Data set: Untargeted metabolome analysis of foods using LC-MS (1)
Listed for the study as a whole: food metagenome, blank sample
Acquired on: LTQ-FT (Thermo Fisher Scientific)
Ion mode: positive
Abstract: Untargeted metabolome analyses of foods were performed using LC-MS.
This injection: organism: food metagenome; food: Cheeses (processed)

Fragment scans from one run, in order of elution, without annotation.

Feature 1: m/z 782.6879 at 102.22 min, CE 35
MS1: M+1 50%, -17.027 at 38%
229.1256 [985], 250.1004 [347], 333.1664 [285], 350.3457 [368], 433.2206 [240], 523.6946 [742],
527.5494 [416], 550.3332 [549], 559.9733 [262], 587.3785 [423], 606.3737 [494], 610.3390 [262],
614.8821 [552], 615.4982 [335], 623.8934 [567], 698.2679 [333], 723.3851 [728], 725.6510 [520],
736.6212 [999], 744.3947 [260], 764.5447 [999], 765.5965 [439]

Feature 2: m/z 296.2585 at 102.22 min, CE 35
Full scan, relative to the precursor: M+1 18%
98.0893 [25], 133.0780 [20], 152.1763 [52], 177.2088 [54], 181.1565 [82], 185.0029 [16],
226.0754 [32], 238.2124 [17], 242.1990 [38], 247.0584 [19], 252.2231 [51], 260.0357 [13],
261.1111 [83], 264.2307 [999], 266.3091 [67], 268.2890 [51], 278.0676 [162], 279.1321 [124]

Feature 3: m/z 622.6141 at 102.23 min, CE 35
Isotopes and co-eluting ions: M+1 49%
207.2017 [13], 300.3570 [11], 355.3939 [20], 457.2867 [14], 464.3902 [14], 472.9653 [11],
487.4830 [11], 507.2321 [20], 517.4241 [21], 533.7161 [13], 562.3085 [21], 566.7215 [18],
568.3365 [12], 573.5364 [33], 578.2878 [10], 586.6371 [35], 591.3414 [17], 604.4484 [999],
605.1802 [52]

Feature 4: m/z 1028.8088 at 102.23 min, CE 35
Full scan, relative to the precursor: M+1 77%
353.2601 [10], 463.1544 [13], 501.4718 [24], 575.5735 [999], 584.1394 [17], 638.5143 [13],
682.8092 [16], 695.6510 [18], 743.9080 [14], 887.4495 [12], 888.1094 [12], 1009.6523 [37],
1010.9829 [14]

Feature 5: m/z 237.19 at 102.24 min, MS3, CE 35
80.9603 [20], 94.9395 [17], 96.9343 [11], 98.9124 [12], 108.9975 [25], 121.1211 [21],
123.0389 [37], 127.0216 [10], 135.0718 [45], 137.1064 [33], 138.9688 [15], 149.0565 [83],
151.1087 [22], 153.0764 [18], 163.0730 [67], 165.0149 [15], 177.0747 [19], 191.0747 [11],
219.1861 [999]

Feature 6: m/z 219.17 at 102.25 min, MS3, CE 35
81.0133 [56], 92.9766 [28], 94.9301 [178], 96.9364 [88], 107.1252 [98], 109.0045 [145],
110.8025 [35], 121.0701 [260], 123.0190 [236], 135.0846 [367], 137.0957 [37], 148.9760 [998],
163.1285 [999], 177.1350 [485], 191.1370 [180]

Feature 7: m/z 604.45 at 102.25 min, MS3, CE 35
236.2509 [49], 250.5783 [50], 264.3896 [999], 266.3694 [29], 268.4992 [28], 282.2780 [81],
320.4222 [99], 340.4550 [136], 354.1352 [34], 354.8123 [37], 355.4510 [44], 405.5145 [62],
516.5601 [42], 574.5703 [124], 586.5306 [811], 587.1946 [18]

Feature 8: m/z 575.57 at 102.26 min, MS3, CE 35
237.1803 [882], 245.0525 [760], 263.5422 [999], 361.3562 [664]

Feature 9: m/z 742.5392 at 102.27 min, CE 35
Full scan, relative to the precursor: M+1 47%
601.5393 [999]

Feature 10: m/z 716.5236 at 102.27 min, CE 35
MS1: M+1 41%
575.5448 [999], 699.0898 [19]

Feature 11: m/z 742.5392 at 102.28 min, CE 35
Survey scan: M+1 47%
437.1750 [11], 601.5126 [153], 602.6250 [999], 627.7120 [15], 725.5486 [20]

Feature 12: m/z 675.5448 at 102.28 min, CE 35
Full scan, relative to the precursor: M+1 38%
247.3010 [40], 336.2948 [84], 377.7634 [40], 383.6610 [67], 389.1304 [53], 419.4603 [105],
447.4142 [46], 483.6911 [41], 487.5214 [44], 490.1642 [46], 537.4740 [34], 543.4471 [48],
544.6210 [54], 569.4720 [62], 586.3442 [52], 587.7111 [160], 615.4772 [72], 629.3382 [34],
638.7949 [57], 656.8593 [311], 657.5393 [999], 658.5687 [62]

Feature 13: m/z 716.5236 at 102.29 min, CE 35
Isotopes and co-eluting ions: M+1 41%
575.5355 [999], 576.5925 [133], 699.2664 [24]

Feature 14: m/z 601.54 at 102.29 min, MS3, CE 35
180.9921 [43], 185.0883 [79], 189.2428 [82], 191.3322 [132], 199.2323 [52], 203.3254 [91],
245.2407 [96], 247.1481 [91], 249.1401 [44], 263.2098 [454], 265.1962 [864], 277.0922 [59],
319.2823 [999], 321.4887 [389], 323.3590 [92], 335.4840 [136], 337.4565 [191], 339.4153 [184],
381.6380 [60], 509.7089 [83], 525.4660 [60], 527.6030 [228]

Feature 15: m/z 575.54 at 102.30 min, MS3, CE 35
165.1310 [40], 170.9838 [70], 175.1901 [116], 182.8824 [74], 217.0852 [44], 235.3624 [75],
239.1118 [602], 245.2476 [406], 263.2940 [999], 265.3048 [58], 293.5717 [84], 297.3732 [56],
301.1760 [53], 313.4022 [122], 319.4450 [657], 335.5359 [67], 339.3248 [77], 361.0298 [58],
501.5215 [339], 519.3936 [138], 539.7968 [68], 557.5212 [105]

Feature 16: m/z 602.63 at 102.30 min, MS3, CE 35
192.2349 [169], 213.3057 [246], 245.3379 [806], 246.2073 [129], 247.2712 [303], 248.3887 [129],
263.3441 [626], 264.3436 [604], 265.3220 [839], 266.2873 [999], 284.4255 [350], 292.3011 [185],
317.5810 [164], 319.4090 [446], 320.4343 [181], 321.4629 [163], 322.2349 [446], 340.3867 [419],
374.5375 [563], 384.4089 [230], 402.3862 [252], 546.4544 [203]

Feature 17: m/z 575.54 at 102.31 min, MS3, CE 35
175.0938 [184], 177.0415 [96], 189.1694 [152], 203.0421 [71], 207.3604 [117], 213.1955 [148],
215.1683 [69], 221.3254 [97], 237.1754 [177], 239.1389 [786], 245.3448 [381], 263.3529 [999],
265.2731 [78], 289.6433 [91], 301.4226 [100], 319.4011 [797], 335.8588 [76], 361.6441 [73],
375.4260 [105], 483.7790 [78], 501.5041 [524], 519.5866 [187]

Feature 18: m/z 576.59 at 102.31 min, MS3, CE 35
171.3819 [79], 175.1316 [172], 177.0064 [210], 188.9147 [87], 191.0331 [87], 199.1625 [105],
200.9280 [117], 237.4020 [89], 239.1472 [477], 245.2762 [457], 249.0782 [118], 263.2836 [999],
265.4293 [160], 295.2989 [93], 301.3858 [183], 319.2264 [910], 333.4921 [150], 483.7230 [117],
501.5295 [257], 502.7563 [212], 519.5373 [93], 557.4670 [83]

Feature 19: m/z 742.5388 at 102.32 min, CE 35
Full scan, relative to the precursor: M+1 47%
601.6087 [999]

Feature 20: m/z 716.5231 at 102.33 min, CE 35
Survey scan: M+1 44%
575.5362 [999], 576.2098 [12]

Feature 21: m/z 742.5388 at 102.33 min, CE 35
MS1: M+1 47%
601.6026 [169], 602.5397 [999]

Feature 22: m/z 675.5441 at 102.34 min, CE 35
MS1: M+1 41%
195.0503 [27], 293.3277 [31], 325.1792 [33], 336.1723 [124], 383.2249 [51], 384.1323 [34],
391.3999 [25], 417.1793 [25], 419.7346 [40], 422.1568 [30], 445.3333 [31], 453.2595 [64],
515.6913 [21], 521.9368 [23], 542.7175 [21], 544.6837 [35], 545.3762 [21], 559.5244 [25],
586.7347 [24], 587.6019 [125], 598.5735 [50], 657.4532 [999]

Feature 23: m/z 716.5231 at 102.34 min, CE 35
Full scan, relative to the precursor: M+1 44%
575.5009 [999], 576.5337 [214], 699.2844 [21], 700.4353 [11]

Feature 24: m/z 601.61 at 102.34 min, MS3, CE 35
175.1593 [131], 177.1288 [138], 189.3846 [110], 213.2246 [99], 235.3133 [78], 245.3117 [59],
247.1926 [131], 249.2275 [114], 263.1994 [487], 265.1858 [999], 283.5305 [133], 301.4288 [71],
319.3426 [771], 321.2427 [90], 337.2676 [83], 339.3990 [357], 361.5386 [81], 419.0563 [100],
445.6375 [66], 527.6751 [426], 545.5384 [192], 565.5319 [57]

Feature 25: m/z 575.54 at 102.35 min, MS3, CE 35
163.2442 [139], 167.1140 [52], 175.2663 [138], 189.1549 [150], 191.1306 [70], 198.9771 [48],
212.8338 [59], 220.9447 [142], 239.0961 [673], 245.2556 [238], 261.3277 [170], 263.2391 [999],
265.2498 [174], 297.2615 [75], 301.5563 [68], 313.1830 [157], 319.5335 [667], 323.4587 [73],
337.4716 [49], 473.5931 [56], 501.3274 [320], 519.5361 [201]

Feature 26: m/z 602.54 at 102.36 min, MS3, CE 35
175.1182 [370], 177.3677 [60], 186.3885 [57], 188.4316 [153], 189.3074 [85], 219.1139 [57],
245.2333 [136], 247.2103 [128], 248.3612 [256], 263.3963 [540], 264.1190 [337], 265.3755 [999],
266.1347 [160], 273.2194 [117], 319.4807 [521], 339.5173 [324], 340.5314 [113], 402.7052 [61],
510.1718 [199], 527.6647 [129], 528.9001 [392], 583.9249 [216]

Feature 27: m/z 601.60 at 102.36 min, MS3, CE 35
236.1512 [999], 261.1683 [176], 265.1290 [98], 319.3888 [785]

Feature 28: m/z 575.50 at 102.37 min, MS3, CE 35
163.2145 [116], 169.3455 [190], 173.1147 [126], 175.2034 [357], 189.3244 [150], 191.1805 [87],
221.1831 [180], 229.7872 [77], 237.1446 [220], 239.0294 [808], 249.3086 [146], 251.1104 [97],
255.3748 [198], 257.1738 [173], 263.2563 [936], 265.4344 [100], 297.2766 [224], 301.0826 [105],
313.2869 [692], 319.3594 [999], 337.2833 [154], 501.6094 [291]

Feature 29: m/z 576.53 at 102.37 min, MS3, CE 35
175.3129 [175], 177.3159 [55], 179.2096 [67], 185.1574 [68], 193.0327 [70], 199.0107 [92],
221.1252 [108], 239.1474 [380], 245.3184 [205], 249.2257 [126], 259.4174 [51], 263.3111 [999],
265.2379 [79], 293.5121 [89], 301.2212 [122], 313.2939 [130], 319.3406 [606], 335.2278 [93],
337.3174 [55], 391.4034 [68], 501.5852 [492], 502.6396 [109]

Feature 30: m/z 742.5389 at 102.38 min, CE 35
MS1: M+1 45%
601.5933 [999]

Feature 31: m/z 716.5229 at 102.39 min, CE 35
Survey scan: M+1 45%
575.5789 [999], 699.4305 [18]

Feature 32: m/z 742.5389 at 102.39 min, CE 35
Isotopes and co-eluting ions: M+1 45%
602.4819 [999]

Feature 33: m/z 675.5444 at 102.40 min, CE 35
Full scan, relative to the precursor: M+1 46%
238.2884 [28], 293.2007 [53], 336.3474 [112], 351.3118 [57], 360.2144 [51], 369.3541 [25],
406.7646 [26], 410.3398 [38], 419.3375 [159], 503.2962 [51], 544.1032 [27], 559.5679 [43],
577.7195 [38], 587.5559 [108], 588.1807 [27], 590.4538 [34], 598.4084 [98], 603.8961 [27],
629.4495 [73], 656.9997 [284], 657.6128 [999], 658.4439 [57]

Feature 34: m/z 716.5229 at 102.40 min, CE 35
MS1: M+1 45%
575.5030 [999], 576.6172 [203], 699.3138 [20]

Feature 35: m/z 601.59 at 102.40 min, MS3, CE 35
177.0750 [107], 179.1304 [53], 185.2671 [67], 193.2305 [47], 195.3239 [108], 203.3551 [114],
223.1190 [160], 231.1980 [37], 245.0930 [132], 247.3171 [376], 249.0104 [61], 263.3118 [398],
265.3788 [883], 293.3220 [52], 319.2744 [999], 335.3210 [65], 339.4611 [156], 393.8499 [120],
509.7325 [444], 527.5082 [167], 545.6730 [70], 583.9026 [94]

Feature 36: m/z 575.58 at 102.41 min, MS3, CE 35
175.1510 [140], 189.1951 [146], 191.1342 [94], 207.2359 [81], 219.3777 [82], 235.1517 [144],
239.1436 [663], 241.8962 [72], 245.3121 [503], 249.2029 [81], 255.2202 [118], 257.3283 [91],
263.2923 [962], 265.3552 [68], 309.5924 [56], 313.3805 [491], 319.2771 [999], 389.0897 [107],
465.3887 [106], 501.4902 [528], 502.9772 [62], 519.4481 [103]

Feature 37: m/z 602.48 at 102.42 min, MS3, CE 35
174.1146 [128], 194.3897 [108], 238.9425 [141], 245.1946 [145], 249.2233 [152], 263.3455 [999],
264.1884 [146], 265.3017 [612], 284.3839 [105], 301.4697 [248], 319.3939 [626], 320.3789 [566],
321.4417 [236], 322.3635 [537], 335.4749 [214], 336.4327 [181], 339.3774 [87], 376.1658 [141],
392.2166 [127], 510.6144 [235], 527.6302 [119], 528.5842 [78]

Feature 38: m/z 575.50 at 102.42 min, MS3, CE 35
163.2143 [209], 189.0174 [170], 203.0322 [104], 219.5658 [75], 235.3088 [67], 238.8664 [251],
239.4852 [127], 245.4325 [486], 249.3813 [107], 263.3804 [454], 265.2074 [78], 273.1492 [62],
283.0657 [46], 295.4225 [76], 297.6736 [114], 301.2942 [57], 313.4212 [214], 319.2885 [999],
323.9200 [125], 361.3479 [86], 373.2778 [76], 501.6243 [171]

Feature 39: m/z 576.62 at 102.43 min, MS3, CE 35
161.2034 [97], 173.2379 [76], 175.1853 [134], 177.3807 [188], 179.1635 [197], 185.1161 [165],
191.2251 [199], 233.0331 [90], 235.2839 [117], 237.3952 [145], 238.8848 [375], 245.1455 [167],
249.1610 [93], 263.2642 [999], 264.2374 [96], 265.3813 [92], 277.4032 [92], 301.3643 [117],
313.3555 [219], 319.1342 [628], 320.2180 [170], 501.4645 [322]

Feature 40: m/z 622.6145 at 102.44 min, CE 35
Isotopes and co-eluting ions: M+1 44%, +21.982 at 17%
293.3235 [21], 352.3860 [20], 355.3613 [20], 363.1323 [18], 463.2729 [37], 477.3979 [33],
479.3995 [30], 503.4017 [21], 507.5673 [20], 533.5549 [29], 534.5848 [45], 555.0439 [18],
573.0187 [25], 576.3771 [25], 586.5152 [46], 587.2857 [31], 590.8071 [18], 591.9126 [27],
603.1000 [44], 603.9819 [264], 604.5978 [999], 605.4372 [20]

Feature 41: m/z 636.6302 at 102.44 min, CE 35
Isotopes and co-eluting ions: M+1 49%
214.9898 [17], 302.3462 [13], 306.2988 [19], 329.1465 [21], 333.3813 [14], 469.0095 [27],
491.1017 [24], 496.3158 [14], 516.4262 [14], 531.2254 [13], 547.5084 [26], 552.7446 [21],
561.3513 [20], 574.8521 [17], 587.6520 [51], 590.8147 [34], 600.3004 [25], 605.5336 [41],
609.7269 [15], 617.5994 [60], 618.6408 [999], 619.6600 [26]

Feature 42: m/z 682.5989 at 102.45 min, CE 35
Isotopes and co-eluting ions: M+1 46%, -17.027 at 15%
383.3832 [999], 409.3643 [139], 410.9213 [74], 423.4807 [29], 430.5217 [81], 437.3577 [407],
439.2568 [183], 465.4274 [205], 493.5504 [486], 521.5299 [295], 537.8117 [17], 549.5235 [616],
550.5648 [12], 577.5062 [28], 578.3676 [14], 597.6759 [13], 615.3927 [16], 646.1335 [19],
651.3329 [16], 663.8704 [21], 664.6745 [30], 665.4521 [255]

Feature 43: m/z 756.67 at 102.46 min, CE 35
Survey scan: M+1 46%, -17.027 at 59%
265.1311 [381], 330.3063 [548], 392.7475 [699], 420.3975 [732], 479.5665 [470], 509.4020 [341],
527.9055 [788], 528.5941 [633], 608.9529 [616], 622.3088 [323], 627.4725 [704], 632.2003 [566],
645.3170 [289], 676.5342 [632], 685.4847 [455], 696.7093 [432], 700.7953 [829], 712.4914 [286],
738.3855 [999], 739.0113 [415], 739.9777 [765], 742.1435 [287]

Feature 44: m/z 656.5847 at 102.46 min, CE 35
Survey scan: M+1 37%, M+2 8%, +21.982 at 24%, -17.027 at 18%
339.0041 [16], 355.3222 [81], 374.2283 [12], 383.3312 [999], 384.4708 [14], 385.1642 [25],
399.0579 [12], 411.3596 [696], 439.3941 [266], 445.1776 [23], 467.3707 [202], 472.0609 [16],
495.5139 [573], 523.5663 [770], 551.7686 [35], 561.2747 [18], 583.0031 [12], 589.4409 [43],
607.4932 [33], 625.3477 [35], 637.7114 [59], 638.8948 [195]

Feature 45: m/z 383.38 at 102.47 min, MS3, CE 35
113.1672 [78], 114.8734 [125], 122.9924 [84], 126.8789 [174], 137.0978 [230], 140.8437 [35],
154.9988 [999], 183.1287 [701], 211.0282 [760], 239.1216 [39], 258.9674 [136], 266.9132 [84]

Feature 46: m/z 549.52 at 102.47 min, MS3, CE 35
247.1420 [535], 265.0067 [461], 269.4208 [946], 385.5536 [647], 471.4014 [999]

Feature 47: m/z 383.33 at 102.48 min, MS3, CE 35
100.6393 [335], 155.1057 [95], 182.9982 [494], 193.1243 [46], 211.1434 [999], 315.3272 [163]

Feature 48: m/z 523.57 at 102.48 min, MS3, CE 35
165.3942 [914], 198.0891 [471], 211.1718 [999], 239.1453 [434]

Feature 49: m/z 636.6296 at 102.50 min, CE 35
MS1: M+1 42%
193.1641 [22], 296.3209 [16], 304.2999 [17], 332.9113 [18], 334.2499 [24], 337.1757 [24],
341.2881 [15], 417.3821 [16], 449.1924 [18], 487.5936 [17], 491.6678 [19], 511.2836 [18],
515.5240 [17], 520.3024 [32], 552.3802 [18], 574.0255 [25], 576.8679 [32], 580.4291 [17],
590.5110 [40], 600.4903 [43], 618.6945 [999], 619.7505 [32]

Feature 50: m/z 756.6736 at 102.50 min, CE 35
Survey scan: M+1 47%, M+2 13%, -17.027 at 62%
260.9686 [464], 285.1945 [253], 338.2699 [194], 383.6531 [467], 411.1859 [347], 442.3363 [750],
454.4397 [395], 460.1052 [241], 494.2112 [193], 496.5308 [528], 512.7086 [784], 575.7892 [241],
584.8619 [400], 591.5714 [607], 646.4739 [241], 654.4053 [194], 689.5803 [314], 694.4570 [381],
710.5712 [147], 712.8525 [251], 738.6445 [999]

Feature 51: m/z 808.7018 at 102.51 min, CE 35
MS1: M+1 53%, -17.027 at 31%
292.3660 [562], 392.8750 [337], 479.4145 [363], 493.5838 [514], 495.5107 [782], 496.5920 [439],
509.0866 [513], 539.0152 [414], 551.6359 [396], 552.5057 [285], 566.7047 [580], 576.2698 [604],
579.4415 [448], 585.3916 [289], 590.1485 [449], 591.5578 [355], 628.5952 [999], 734.3896 [841],
763.7991 [411], 777.3290 [290], 790.7296 [789], 791.4138 [787]

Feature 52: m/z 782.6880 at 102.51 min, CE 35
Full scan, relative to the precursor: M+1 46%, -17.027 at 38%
469.4358 [109], 493.5695 [271], 523.5790 [269], 524.7192 [192], 527.5203 [124], 540.0935 [217],
577.5790 [162], 578.7970 [183], 583.6685 [186], 597.5046 [186], 609.3266 [154], 611.7353 [154],
624.3462 [339], 626.3594 [162], 681.2203 [278], 709.7551 [376], 723.3326 [469], 725.9150 [185],
734.4889 [269], 749.8088 [404], 765.6452 [999], 767.7762 [460]

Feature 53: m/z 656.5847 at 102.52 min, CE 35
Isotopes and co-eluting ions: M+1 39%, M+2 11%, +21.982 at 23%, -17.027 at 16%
243.2293 [17], 355.3860 [119], 367.1416 [17], 383.4211 [999], 403.3519 [19], 411.4437 [592],
439.4621 [285], 445.5443 [13], 467.5532 [215], 485.0342 [17], 495.5401 [565], 507.2891 [13],
523.5055 [702], 551.7334 [21], 566.8615 [13], 589.4395 [22], 607.2866 [14], 607.9815 [19],
625.1456 [42], 637.6581 [65], 638.5828 [73], 639.3227 [157]

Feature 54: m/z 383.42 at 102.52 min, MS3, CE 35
109.0524 [311], 123.1578 [275], 126.8336 [710], 183.0496 [299], 211.0226 [999]

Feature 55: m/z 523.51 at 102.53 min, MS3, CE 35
211.1141 [999], 238.4202 [92], 514.0967 [56]

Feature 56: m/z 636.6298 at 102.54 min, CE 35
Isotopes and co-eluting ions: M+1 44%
306.2231 [14], 364.9157 [11], 407.4907 [14], 476.5107 [17], 534.5467 [25], 535.4158 [11],
546.6836 [12], 547.6694 [12], 554.2399 [19], 576.5928 [14], 593.2963 [12], 600.7844 [20],
605.5323 [19], 618.5618 [999], 619.4710 [52]

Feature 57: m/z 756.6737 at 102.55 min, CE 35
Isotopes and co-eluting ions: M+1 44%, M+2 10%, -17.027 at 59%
370.0457 [246], 373.8525 [92], 435.3533 [90], 455.2824 [122], 464.3398 [124], 478.6650 [96],
490.3492 [105], 492.7457 [96], 523.3506 [271], 551.6027 [269], 601.4958 [318], 607.4521 [295],
615.6429 [999], 623.0977 [167], 626.7183 [69], 655.8133 [132], 669.7659 [109], 671.4477 [100],
689.5382 [60], 698.8412 [217], 724.5223 [130], 739.3578 [315]

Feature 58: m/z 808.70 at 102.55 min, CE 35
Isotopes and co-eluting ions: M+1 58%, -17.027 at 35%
292.2841 [630], 310.3375 [118], 462.5364 [170], 467.3197 [97], 496.5832 [999], 552.6054 [157],
575.3544 [85], 579.8514 [159], 608.3029 [109], 617.1451 [190], 628.4612 [530], 635.6673 [107],
662.9214 [86], 675.7121 [114], 677.5226 [114], 706.6268 [159], 719.8334 [102], 720.6264 [214],
744.5899 [507], 749.8272 [161], 780.7899 [149], 790.6264 [173]

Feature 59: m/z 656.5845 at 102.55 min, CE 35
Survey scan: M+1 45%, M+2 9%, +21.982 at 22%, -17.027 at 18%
203.1100 [33], 233.1213 [24], 269.1020 [22], 281.2772 [20], 328.7883 [28], 355.3107 [175],
383.4095 [999], 385.2941 [31], 397.3668 [30], 411.3564 [534], 439.4291 [234], 467.4669 [205],
485.2842 [28], 495.5098 [877], 510.4538 [37], 519.4415 [21], 523.6127 [982], 607.4175 [34],
624.9631 [43], 637.6644 [102], 638.7649 [200], 639.3864 [219]

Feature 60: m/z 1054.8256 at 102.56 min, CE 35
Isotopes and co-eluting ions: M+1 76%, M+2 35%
415.4605 [10], 443.5362 [13], 503.4856 [16], 507.1203 [12], 601.6097 [999], 642.4059 [10],
724.9828 [26], 737.8060 [23], 825.9546 [13], 889.7244 [11], 913.6587 [27]

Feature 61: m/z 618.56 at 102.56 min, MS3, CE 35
222.9921 [34], 255.9951 [90], 264.6167 [559], 269.2445 [77], 280.4094 [195], 298.6592 [92],
335.2186 [79], 340.3027 [42], 345.8363 [95], 350.5449 [44], 366.2953 [179], 408.1973 [26],
466.6043 [36], 470.2290 [46], 588.4640 [116], 600.6137 [999]

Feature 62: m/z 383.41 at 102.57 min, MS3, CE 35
123.1004 [96], 127.1836 [676], 150.7827 [120], 152.4612 [154], 154.8929 [786], 183.1080 [305],
211.1004 [999], 284.5208 [688]

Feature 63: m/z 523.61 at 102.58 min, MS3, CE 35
210.9609 [336], 238.9430 [999]
